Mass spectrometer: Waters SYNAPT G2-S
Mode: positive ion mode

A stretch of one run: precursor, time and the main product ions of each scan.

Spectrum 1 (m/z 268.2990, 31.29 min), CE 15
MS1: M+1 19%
91.0599 9
98.9921 15
105.0712 13
115.9629 11
122.0615 11
130.0790 8
159.0792 12
159.1161 9
162.1008 10
162.1375 15
166.1578 13
177.0164 14
184.0319 8
185.1366 11
187.0756 17
191.0816 15
194.0126 9
196.0928 8
209.0137 30
213.0345 14
213.0422 23
219.0891 9
226.0404 25
239.0579 8
240.0594 17
241.0694 11
257.9202 23
268.3003 100

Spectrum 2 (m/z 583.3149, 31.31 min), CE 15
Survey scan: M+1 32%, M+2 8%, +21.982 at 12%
61.0132 3
69.0699 4
88.0211 3
124.0782 5
142.0868 9
159.0589 6
244.1197 6
261.1261 27
262.1306 4
283.2646 5
284.2681 4
311.2936 3
318.9731 3
450.3330 3
471.3232 100
472.3282 24
473.3217 5
513.0419 3
529.0261 3
556.9507 3

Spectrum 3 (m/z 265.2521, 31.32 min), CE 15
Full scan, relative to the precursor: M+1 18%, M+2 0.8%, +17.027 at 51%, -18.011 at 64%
95.0500 86
95.0847 46
107.0847 86
109.1030 95
133.0651 51
143.0872 40
157.1006 39
160.1118 46
164.0461 100
170.9154 54
174.0223 58
178.0752 37
180.0857 56
182.9642 39
188.8776 53
191.1299 61
207.0324 70
209.0373 42
214.8166 42
219.0802 37
221.1620 56
225.8637 49
235.0567 42
237.1862 67
241.0674 54
247.2380 39
250.1610 46
253.0681 47

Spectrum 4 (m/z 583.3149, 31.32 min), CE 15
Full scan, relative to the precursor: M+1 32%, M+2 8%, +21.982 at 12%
72.0445 3
142.0857 6
159.0589 9
184.0985 5
243.1117 7
261.1251 12
261.1300 13
262.1268 4
263.1198 4
283.2614 5
311.2913 8
471.3229 100
472.3229 37
473.3206 5
473.3349 4
492.7493 3

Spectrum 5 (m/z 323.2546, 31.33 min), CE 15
70.9965 19
98.9852 31
103.0580 36
112.0758 23
114.0365 100
114.1048 9
115.0396 13
116.0326 19
128.0541 10
128.0623 8
131.0818 15
131.0860 16
150.0890 17
151.0714 10
166.1071 12
182.8974 16
193.0139 12
198.9709 18
229.1007 11
235.0603 19
235.1270 43
247.7731 15
252.1441 26
269.2294 11
273.1835 13
279.2055 15
282.0750 8
308.2929 14

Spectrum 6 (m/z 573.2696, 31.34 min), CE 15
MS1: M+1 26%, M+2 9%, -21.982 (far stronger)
54.9276 4
82.9334 3
136.0676 2
192.0431 3
194.7824 2
200.9435 2
205.0237 3
264.0606 3
352.7172 3
354.0607 2
363.0735 4
364.8836 3
366.8596 3
372.1344 2
375.7806 2
381.2523 44
382.2581 16
414.3154 3
432.3250 2
445.2791 2
463.2985 9
464.2947 2
464.3055 2
477.3008 3
493.3049 10
539.8713 2
543.8657 2
573.2703 100

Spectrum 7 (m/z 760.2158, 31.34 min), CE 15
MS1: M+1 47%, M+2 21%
147.0651 27
148.0641 10
149.0467 12
207.0303 21
221.0837 42
222.0865 12
266.9956 13
267.0058 11
281.0499 100
282.0488 31
282.0567 17
283.0495 36
284.0473 15
326.9595 11
326.9688 15
328.9645 19
341.0171 48
342.0169 31
343.0065 15
343.0156 32
355.0670 11
381.6686 10
418.0390 11
430.0832 10
431.0884 11
505.0979 15
505.1083 12
760.2177 35

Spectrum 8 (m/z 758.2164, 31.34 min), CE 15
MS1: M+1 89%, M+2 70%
73.0482 7
147.0652 15
149.0444 9
207.0326 20
208.0347 6
221.0835 25
222.0872 5
267.0007 5
267.9969 5
281.0510 100
282.0503 28
283.0477 9
299.0627 7
324.9879 6
326.9637 22
341.0162 58
342.0160 22
342.0239 6
355.0700 21
356.0691 7
415.0335 20
416.0317 7
429.0865 11
430.0854 8
503.1081 12
504.1101 5
758.2079 9
758.2230 8

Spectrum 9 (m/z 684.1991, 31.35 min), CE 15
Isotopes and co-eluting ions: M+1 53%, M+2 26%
147.0650 40
207.0327 46
221.0857 31
222.0848 23
223.0805 17
255.0072 19
261.2279 16
266.9999 68
281.0490 43
282.0523 16
317.2145 17
318.2113 21
324.9858 42
325.9909 22
341.0130 93
341.0226 59
342.0156 100
343.0126 44
355.0682 67
355.0753 23
356.0708 18
357.0675 20
400.9835 19
429.0857 96
430.0852 37
431.0812 27
639.4669 17
684.1972 39

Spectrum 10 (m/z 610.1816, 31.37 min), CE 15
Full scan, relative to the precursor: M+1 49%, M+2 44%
73.0469 20
147.0672 28
149.0452 11
207.0332 10
221.0845 43
223.0805 9
243.1141 8
250.9639 9
262.1320 13
265.0199 14
266.9977 71
267.9933 20
268.0007 11
281.0490 40
281.0547 26
283.2592 19
283.2657 17
326.9715 11
355.0666 100
356.0687 40
357.0612 21
357.0752 9
400.9831 14
415.0361 12
497.3274 11
513.3687 43
514.3671 18
610.1763 12

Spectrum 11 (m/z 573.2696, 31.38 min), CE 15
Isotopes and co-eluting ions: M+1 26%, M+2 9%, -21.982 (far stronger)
92.0583 3
136.0644 3
166.0874 4
173.0508 3
189.0758 4
192.0427 8
232.0819 3
247.2094 11
264.0633 9
282.1872 5
283.1117 3
291.2324 4
291.2401 4
297.8575 5
298.1948 4
322.8539 3
341.0881 4
341.0952 6
363.0706 4
381.2510 61
382.2411 3
382.2531 14
445.2872 4
475.2916 5
493.3042 3
516.5262 4
557.4955 3
573.2719 100

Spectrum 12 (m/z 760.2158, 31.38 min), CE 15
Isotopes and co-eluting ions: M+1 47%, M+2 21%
73.0476 12
147.0653 20
149.0459 14
184.0749 10
207.0318 24
208.0325 12
221.0845 18
222.0827 9
223.0799 10
281.0495 100
282.0473 26
282.0566 23
283.0489 23
299.0607 8
300.0651 8
326.9630 10
341.0152 42
342.0206 16
343.0189 10
355.0682 14
357.0703 8
415.0338 14
416.0324 16
417.0322 16
430.0863 17
431.0843 12
504.1050 16
760.2187 31

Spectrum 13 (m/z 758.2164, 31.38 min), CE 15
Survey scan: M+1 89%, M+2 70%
73.0479 18
147.0659 26
148.0675 6
149.0426 8
207.0338 27
221.0834 27
222.0836 13
225.0414 9
266.9990 15
281.0492 100
282.0511 39
299.0592 8
301.0568 6
326.9597 10
326.9670 17
341.0162 74
342.0184 16
343.0070 6
355.0677 32
356.0707 6
415.0265 6
415.0370 14
429.0853 26
430.0846 12
431.0889 8
503.1056 17
504.1041 13
758.2206 33

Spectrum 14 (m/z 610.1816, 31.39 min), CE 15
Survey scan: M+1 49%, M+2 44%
73.0478 13
111.1033 8
147.0668 10
184.0993 7
201.1141 7
221.0847 29
222.0858 8
261.1241 33
265.0183 14
266.9973 70
267.9985 10
281.0512 84
282.0572 7
283.0462 9
283.2647 45
285.0095 14
326.9649 22
355.0679 100
356.0688 59
357.0674 32
360.0990 8
400.9802 30
402.9775 11
402.9864 9
403.0020 9
415.0319 8
513.3739 43
610.1795 10

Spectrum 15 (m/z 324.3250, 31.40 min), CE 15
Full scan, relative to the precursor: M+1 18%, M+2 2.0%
116.0331 8
121.1000 14
124.0412 12
137.1301 8
153.0676 5
164.1694 6
174.1360 12
178.8667 6
186.2203 8
191.0728 7
195.0017 5
207.9959 6
214.7704 5
215.0336 6
219.9642 8
229.0943 8
238.9836 5
242.1951 7
243.0909 6
249.0669 8
254.2381 25
268.2662 5
274.0255 5
308.1670 5
308.2936 8
309.2883 4
322.3487 6
324.3252 100

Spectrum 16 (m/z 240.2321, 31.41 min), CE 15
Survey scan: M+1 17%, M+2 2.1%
105.0342 10
105.0690 16
116.0548 13
124.0763 15
136.1030 32
136.9739 37
149.0595 23
167.0847 25
192.9142 33
192.9790 11
193.0187 40
207.0325 23
215.1066 12
226.0411 26
240.2337 100

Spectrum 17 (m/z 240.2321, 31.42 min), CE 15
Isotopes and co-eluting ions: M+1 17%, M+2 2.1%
77.0398 87
122.9905 47
135.9196 40
165.9850 72
166.9657 36
179.0566 47
184.0949 75
195.7949 43
208.0243 64
208.9769 94
210.9920 92
214.0460 100
225.1072 45
240.2325 28

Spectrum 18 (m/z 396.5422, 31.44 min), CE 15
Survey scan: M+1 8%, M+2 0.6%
115.0540 42
124.0775 58
136.0580 97
144.0951 42
150.0552 52
153.0916 42
161.0952 81
164.1200 53
172.1697 42
180.1359 47
194.1583 73
195.1134 66
202.1465 42
222.7972 65
264.8669 52
265.0962 68
271.1735 42
278.1259 40
282.2745 53
297.3036 55
297.9894 81
300.8786 44
303.8052 74
319.3077 84
329.2209 100
339.2886 42
351.2205 65
379.2499 45

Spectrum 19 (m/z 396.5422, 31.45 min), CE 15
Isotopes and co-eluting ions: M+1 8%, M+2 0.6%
83.0701 19
89.0592 27
106.9460 18
134.0937 25
136.0615 100
145.0996 28
153.0518 66
159.1172 24
186.1056 35
187.1471 22
196.1295 41
198.1882 22
201.1621 36
202.1369 28
203.1031 42
211.9706 36
225.1664 29
229.1076 20
232.0778 45
244.8969 53
302.8458 18
303.9565 35
310.3135 17
312.0427 21
333.2331 31
366.0499 18
366.2508 18
382.2737 21

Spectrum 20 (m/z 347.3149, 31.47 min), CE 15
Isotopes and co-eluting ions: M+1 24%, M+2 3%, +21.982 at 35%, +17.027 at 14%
57.0696 20
91.0536 49
111.0668 29
120.8842 23
133.1029 40
152.0037 33
178.0789 33
181.0525 68
192.9793 100
194.8846 17
208.0168 26
218.1720 36
232.1196 17
235.1081 23
237.9234 22
239.9971 17
252.9811 22
270.9913 43
271.2495 33
290.2125 28
292.2449 29
295.2440 22
301.1311 31
308.3512 22
311.9431 68
315.0417 26
330.2766 21
333.7173 64

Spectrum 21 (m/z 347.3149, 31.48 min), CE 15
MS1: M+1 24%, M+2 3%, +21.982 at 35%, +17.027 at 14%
103.0380 79
115.0566 34
136.0636 47
149.0200 29
160.0751 68
160.1191 40
180.0493 29
182.8844 32
183.1180 47
184.0870 25
187.0340 76
205.1047 65
231.7648 53
245.1859 35
254.8706 65
254.9838 43
269.9799 22
270.0029 34
271.2433 79
273.1855 69
275.2029 28
282.9008 31
299.0509 28
303.2314 100
304.2584 38
315.0340 38
316.9429 22
331.1745 34

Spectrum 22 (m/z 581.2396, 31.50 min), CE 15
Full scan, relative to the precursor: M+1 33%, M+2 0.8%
80.9738 4
83.0520 5
95.0868 4
141.0688 11
141.0733 8
147.1177 25
151.0177 7
175.0158 7
311.2906 5
337.0210 46
338.0210 5
342.1001 4
393.0787 16
393.0892 17
394.0877 8
413.0555 15
420.9998 6
469.1111 23
469.1243 7
491.3648 4
525.1766 100
526.1752 18
527.1913 8
528.1909 5
537.5407 4
553.5637 7
565.9302 5
581.2393 72

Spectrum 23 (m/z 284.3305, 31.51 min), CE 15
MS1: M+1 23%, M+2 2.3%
80.0581 5
81.0695 4
96.9210 3
97.0663 3
108.0674 5
111.1069 5
129.1634 2
157.0649 4
162.0924 7
169.1017 3
176.1077 2
181.0978 5
186.1233 4
193.0149 2
195.9949 6
213.0313 5
223.0607 7
223.1458 3
241.0660 4
268.2962 3
281.0598 4
284.3338 100

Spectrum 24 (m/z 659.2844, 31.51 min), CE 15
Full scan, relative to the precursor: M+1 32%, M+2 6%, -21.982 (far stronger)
71.0862 2
84.0815 3
97.1029 2
125.0013 5
149.0301 2
199.0296 4
239.0910 2
249.1593 2
251.0174 2
263.2404 2
272.0033 3
341.2856 2
465.1062 4
479.8630 4
495.1381 2
504.8887 2
509.4617 2
517.9009 2
547.3592 3
547.5538 3
586.9673 2
591.4609 2
596.6065 3
597.7658 2
611.5555 3
644.3813 2
644.5601 4
659.2853 100

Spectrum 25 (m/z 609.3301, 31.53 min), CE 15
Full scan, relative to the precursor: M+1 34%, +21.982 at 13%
95.0856 3
99.0559 4
147.0654 10
221.0838 9
221.0898 7
243.1172 5
261.1265 31
262.1307 3
266.9980 20
281.0447 4
281.0530 14
282.0506 4
283.2628 4
326.9630 4
355.0682 23
356.0655 6
356.0742 8
357.0634 4
357.0728 5
400.9863 6
479.3281 3
497.3389 100
498.3415 46
499.3444 13
513.3690 8
514.3707 4

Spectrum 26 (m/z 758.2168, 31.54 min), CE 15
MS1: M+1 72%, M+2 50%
147.0662 20
149.0442 5
207.0320 20
221.0847 29
222.0831 10
266.9994 13
267.9977 3
281.0510 100
282.0511 32
283.0475 11
324.9850 4
326.9640 15
327.9648 5
328.9611 3
341.0170 46
342.0174 10
343.0175 9
355.0703 14
356.0690 5
415.0354 17
429.0885 18
431.0862 8
503.0985 9
503.1118 7
504.1045 10
505.0994 3
505.1081 4
758.2167 24

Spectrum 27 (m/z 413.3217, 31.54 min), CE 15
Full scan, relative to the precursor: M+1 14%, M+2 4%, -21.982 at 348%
100.0758 2
117.0719 2
123.0826 2
149.0423 4
184.9319 2
186.1487 5
220.0353 2
229.1900 2
254.1609 2
259.1559 2
263.1078 2
283.2581 3
306.9285 3
326.9609 2
326.9689 9
327.2714 2
327.9572 2
353.2138 2
353.2248 3
357.1070 1
365.3010 2
367.1901 2
381.2856 2
381.2983 2
386.9314 2
386.9650 6
398.3259 2
413.3229 100

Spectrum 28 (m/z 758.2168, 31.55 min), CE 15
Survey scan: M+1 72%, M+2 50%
73.0480 9
147.0660 16
149.0451 7
207.0317 18
221.0848 38
222.0858 7
266.9980 13
281.0502 100
282.0507 22
283.0471 14
324.9852 7
326.9631 15
326.9711 6
341.0162 34
342.0130 7
342.0214 6
355.0610 6
355.0716 15
356.0704 5
357.0666 6
415.0360 8
416.0357 9
429.0849 11
430.0898 7
503.1020 9
504.1012 5
505.1041 5
758.2132 19

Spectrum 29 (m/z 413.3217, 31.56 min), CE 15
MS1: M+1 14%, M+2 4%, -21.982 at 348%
115.0523 1
119.0857 1
122.0605 2
135.1207 2
136.0588 2
137.1364 3
142.0692 3
151.1131 1
175.0153 2
182.1021 2
206.0430 1
219.1288 2
252.0443 1
259.9845 1
276.2005 2
281.2275 3
282.2769 3
313.1755 3
323.1235 2
324.9893 5
325.9579 4
326.9653 4
327.9599 2
348.3333 1
353.3784 2
380.2994 2
381.3041 2
413.3233 100

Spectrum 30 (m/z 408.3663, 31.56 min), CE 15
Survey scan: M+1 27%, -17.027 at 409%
89.0613 100
100.9452 21
119.0335 19
120.9543 12
135.1161 39
145.1024 22
147.1180 17
149.1317 17
167.0623 19
177.1113 13
177.1601 25
192.0861 15
201.1131 17
202.9670 25
215.0264 18
245.1339 12
251.9965 12
252.8761 12
274.1885 14
285.1851 16
327.0678 41
327.0782 15
328.0855 12
348.7479 34
354.2828 14
369.1238 14
393.6854 12
402.0262 19

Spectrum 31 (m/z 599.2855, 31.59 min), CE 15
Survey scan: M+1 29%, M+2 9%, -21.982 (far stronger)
192.0418 3
205.0202 2
205.0294 1
227.1956 2
227.2025 2
228.2051 2
243.1199 2
265.0970 4
276.9875 1
286.2475 2
306.2318 1
341.0921 2
407.2693 34
408.2678 5
408.2797 7
417.2523 2
435.2405 1
489.3047 5
489.3183 4
490.3091 2
501.3100 6
519.3101 1
519.3237 3
519.3380 1
520.3222 3
553.4565 2
594.0578 1
599.2861 100

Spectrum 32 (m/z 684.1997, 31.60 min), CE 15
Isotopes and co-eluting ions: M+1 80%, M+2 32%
67.0567 10
73.0484 11
109.1031 10
147.0659 21
149.0437 15
207.0319 51
221.0838 25
221.0896 16
266.9971 35
281.0511 34
310.2796 18
324.9867 15
325.9845 9
341.0173 100
342.0163 42
343.0138 13
345.0173 17
355.0652 14
355.0730 27
359.0297 9
369.3515 11
400.9787 14
429.0850 58
430.0909 34
431.0893 41
475.2667 13
684.1906 18
684.2039 20

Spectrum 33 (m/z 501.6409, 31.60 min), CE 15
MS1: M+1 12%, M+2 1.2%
79.0561 13
109.1001 12
114.0380 14
123.1166 10
136.0619 100
137.0647 10
153.1429 24
190.0739 11
202.9116 17
206.0430 11
232.0809 11
244.0397 12
244.9228 13
245.9129 11
257.9977 10
261.1255 13
282.8690 31
282.8792 13
298.9237 13
300.8843 23
302.8837 15
311.0819 27
312.0434 10
360.8926 12
363.0971 11
396.9013 11
456.1008 13
495.9411 12

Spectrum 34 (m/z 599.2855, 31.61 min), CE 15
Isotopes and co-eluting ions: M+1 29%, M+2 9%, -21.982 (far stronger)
144.1088 1
178.0170 1
184.9589 1
192.0463 3
205.0188 2
227.1962 2
227.2020 3
265.2529 2
291.2310 2
330.0921 1
341.0942 5
363.0533 1
363.0700 4
407.2665 33
408.2580 1
408.2758 4
408.7660 1
409.2654 1
417.2582 2
489.3089 8
490.3014 1
490.3194 2
501.3063 4
519.3208 3
520.3140 3
522.9961 1
574.7745 1
599.2857 100

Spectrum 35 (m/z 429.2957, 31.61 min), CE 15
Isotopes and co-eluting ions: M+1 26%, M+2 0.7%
143.0493 21
147.0703 22
149.0252 92
157.0979 49
159.0781 19
159.1177 33
177.1113 32
183.1145 24
194.0051 29
207.0771 29
236.2013 29
254.0222 27
261.1595 68
295.2072 53
311.2940 72
326.9709 21
331.1933 19
335.1244 19
353.2220 37
368.3023 32
375.1609 30
380.2336 30
393.3515 32
396.2937 40
399.2904 27
400.9782 100
401.2435 27
429.2971 32

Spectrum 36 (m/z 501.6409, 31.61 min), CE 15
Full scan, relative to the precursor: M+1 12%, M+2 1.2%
108.0559 14
109.1025 26
114.0372 17
129.0551 11
136.0608 100
137.0657 15
208.9828 11
218.9669 10
220.9178 22
226.1077 14
229.1437 20
250.0988 17
255.1326 14
266.9125 12
277.1602 13
279.9419 11
300.8864 23
300.8932 14
312.0396 12
316.9415 15
318.8947 18
330.0609 12
354.9227 13
396.9008 13
396.9891 15
443.3137 12
455.3096 11
495.9448 24

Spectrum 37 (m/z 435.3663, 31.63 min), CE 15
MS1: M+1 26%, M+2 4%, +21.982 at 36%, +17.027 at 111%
81.9610 41
89.0590 100
102.0382 59
105.0734 33
138.0040 44
150.0287 59
151.0247 94
166.1184 50
232.8700 71
245.2243 41
257.7763 67
301.9412 59
310.3018 46
326.2011 69
345.6682 72
356.2561 46
384.9521 37
386.9559 96
399.3227 62
405.2254 33
406.2381 40
406.3086 51
416.0187 87
417.2002 40
421.0471 60
421.2646 63
421.3528 45
421.3710 65

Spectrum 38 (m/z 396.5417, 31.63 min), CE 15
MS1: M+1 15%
135.1187 26
136.0630 100
145.0575 13
149.0724 19
157.0719 46
161.0532 15
208.9814 29
213.1244 30
217.1005 21
220.9214 14
228.9162 16
234.9196 33
244.1398 15
245.2293 18
252.1891 14
265.9771 33
272.0104 21
282.8719 18
296.2893 48
297.3020 15
298.9221 19
315.1603 27
323.1331 25
328.9034 23
335.0833 19
363.8533 19
365.0838 13
379.9651 24

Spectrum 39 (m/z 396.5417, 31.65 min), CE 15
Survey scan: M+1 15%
79.0560 9
94.0747 9
95.0890 13
103.0424 12
135.0805 28
139.9955 22
149.0258 12
151.1481 10
154.0639 9
155.0627 12
163.0423 35
186.0397 17
186.0785 10
190.0753 8
202.9077 15
207.1111 13
215.1070 9
218.9605 18
220.1320 19
252.0717 7
288.9489 10
296.2944 100
308.2993 7
315.3099 28
323.2249 19
359.9614 9
367.2544 8
383.9150 9

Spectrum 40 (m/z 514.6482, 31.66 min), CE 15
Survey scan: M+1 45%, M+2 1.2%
89.0626 14
107.0857 13
114.0367 19
136.0617 100
137.0584 16
149.1369 18
156.1269 19
202.9090 15
218.9617 17
220.9183 21
228.2051 24
232.0842 14
236.9719 23
240.2635 30
262.8735 14
282.8700 15
282.8775 14
288.9442 13
300.8841 48
315.9339 15
318.8824 19
372.0230 19
396.9056 17
422.4732 54
427.0003 18
433.9800 19
491.9599 15
495.9384 19

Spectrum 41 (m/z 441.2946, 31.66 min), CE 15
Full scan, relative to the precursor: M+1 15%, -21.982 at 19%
67.0576 5
111.0463 9
119.0018 9
119.0833 14
147.0244 7
180.9812 7
183.1595 6
187.0756 8
194.8958 8
198.1831 6
241.1542 6
252.2195 7
266.9053 6
279.0926 11
282.2806 7
313.1786 7
315.1581 5
317.1945 5
322.3100 13
329.2091 6
340.3188 8
347.3115 6
368.8163 7
383.2440 5
406.4011 7
422.3418 7
428.0746 6
441.2933 100

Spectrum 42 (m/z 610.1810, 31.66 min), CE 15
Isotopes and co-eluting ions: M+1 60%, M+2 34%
73.0466 9
147.0661 48
182.0579 9
221.0861 23
227.1898 9
250.9640 13
264.0601 9
266.9933 37
267.0019 53
267.9946 28
281.0522 73
282.0516 24
283.0486 10
285.0044 9
301.0722 12
305.2245 8
341.0834 9
355.0617 41
355.0682 100
356.0676 49
357.0656 24
357.0726 20
358.7322 14
400.9838 39
401.9820 29
415.0386 17
513.3659 14
610.1837 22

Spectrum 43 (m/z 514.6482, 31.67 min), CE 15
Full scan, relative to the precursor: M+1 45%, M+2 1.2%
136.0628 100
140.9527 9
195.9670 17
220.9169 17
240.2739 19
254.9363 10
260.9675 9
280.9215 9
282.8760 15
298.9279 23
300.8795 12
300.8864 19
302.8859 13
312.0459 30
313.9795 10
324.7400 11
348.9546 14
376.9490 17
418.9752 12
422.4764 14
423.4813 19
433.9790 11
440.1432 12
451.9909 45
456.0267 10
459.4157 10
463.0251 9
485.2463 11

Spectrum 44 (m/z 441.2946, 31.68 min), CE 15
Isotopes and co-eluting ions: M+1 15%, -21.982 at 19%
67.0549 14
117.0172 5
149.0968 13
157.1444 4
182.9741 4
183.0826 6
212.8610 9
214.1409 4
220.1778 9
228.1129 9
235.0938 11
243.9897 5
244.2089 7
245.0901 6
255.2456 9
258.1835 4
260.1957 7
261.1383 7
269.1739 4
317.1282 5
323.2211 8
333.3184 8
349.2181 4
370.2004 8
411.9269 6
418.2362 5
427.0650 5
441.3002 100

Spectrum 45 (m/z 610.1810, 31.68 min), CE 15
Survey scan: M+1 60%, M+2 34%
73.0476 18
147.0661 14
149.0436 8
221.0830 22
222.0865 9
242.1790 9
248.9840 8
250.9638 11
261.1280 15
266.9968 76
267.9982 16
268.9990 10
281.0497 32
282.0467 8
299.0547 7
327.9612 7
355.0678 100
356.0677 17
356.0754 9
356.8378 10
357.0684 10
358.0701 8
400.9834 9
401.9895 10
499.2396 7
513.3694 10
585.5176 8
610.1839 22

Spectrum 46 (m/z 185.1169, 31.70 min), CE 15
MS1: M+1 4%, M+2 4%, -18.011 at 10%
118.0401 100
133.1003 60
141.1048 67
142.0791 71

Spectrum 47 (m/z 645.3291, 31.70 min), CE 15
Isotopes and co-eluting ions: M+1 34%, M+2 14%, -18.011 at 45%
72.0461 3
98.9842 6
142.0847 9
184.0983 10
203.1783 6
261.1217 23
261.1273 25
263.1237 6
287.2285 3
547.3529 100
548.3548 25
549.3438 4
549.3561 10
550.3552 4
645.3296 6

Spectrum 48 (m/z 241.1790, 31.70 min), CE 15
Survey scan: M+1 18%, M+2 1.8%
115.0564 40
116.1082 27
127.0568 29
133.0737 35
136.1133 51
141.0671 53
153.0698 58
184.0360 45
186.0652 62
187.0745 35
225.1644 49
227.1059 100

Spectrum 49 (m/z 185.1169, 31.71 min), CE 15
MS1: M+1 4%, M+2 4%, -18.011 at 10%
98.0160 87
101.0378 81
128.0616 100
147.0698 47
168.0779 91

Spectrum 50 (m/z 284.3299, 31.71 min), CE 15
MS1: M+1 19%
91.0578 2
93.0695 4
114.9885 1
129.0699 1
133.0994 2
134.1202 2
145.1045 4
149.0040 2
155.0670 2
163.9732 2
164.1478 1
185.0780 3
198.9192 2
200.0230 1
220.9210 3
221.0425 2
227.9035 2
230.0312 2
234.0862 2
237.1559 1
243.0159 2
250.1317 2
255.0106 3
256.0521 2
259.0587 2
268.2961 3
269.3016 1
284.3294 100

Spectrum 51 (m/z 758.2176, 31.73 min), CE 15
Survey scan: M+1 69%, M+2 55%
73.0480 5
147.0655 13
207.0322 24
221.0838 29
225.0436 5
265.0196 4
266.9987 13
281.0503 100
282.0492 28
283.0479 10
295.1017 3
326.9643 12
341.0170 37
342.0167 9
343.0115 5
355.0696 19
356.0658 4
415.0358 16
429.0883 12
430.0885 8
503.1050 18
504.0989 3
505.1018 5
758.2144 17
758.2273 13
